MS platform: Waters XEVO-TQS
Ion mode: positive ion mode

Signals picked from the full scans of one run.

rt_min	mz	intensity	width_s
0.13	129.622	4.0e6	7
0.17	198.556	4.5e6	13
0.18	142.807	5.2e6	40
0.18	199.196	4.1e6	22
0.22	161.561	4.5e6	47
0.22	182.107	4.0e6	13
0.23	144.856	4.2e6	27
0.27	144.920	4.2e6	10
0.28	157.337	5.3e6	15
0.28	564.025	4.6e6	101
0.30	118.165	4.1e6	12
0.32	124.054	4.0e6	14
0.33	300.964	4.8e6	7
0.35	144.984	4.7e6	24
0.37	100.180	4.7e6	19
0.38	150.104	4.0e6	5
0.38	144.792	4.0e6	17
0.40	564.089	6.1e6	116
0.45	74.322	4.5e6	20
0.45	140.375	4.0e6	8
0.47	563.961	4.8e6	87
0.48	563.833	5.1e6	81
0.50	128.150	5.1e6	22
0.50	60.625	4.5e6	29
0.50	178.522	4.0e6	6
0.52	87.379	4.1e6	29
0.52	132.759	4.0e6	8
0.53	170.842	4.5e6	12
0.53	182.107	4.3e6	12
0.53	145.176	3.9e6	5
0.55	118.101	5.3e6	346
0.55	123.734	4.9e6	19
0.55	157.337	4.7e6	36
0.55	198.940	4.4e6	11
0.57	144.536	4.3e6	6
0.57	99.924	3.9e6	6
0.60	61.201	4.0e6	14
0.60	144.664	3.9e6	13
0.64	301.028	5.1e6	41
0.65	164.441	5.5e6	99
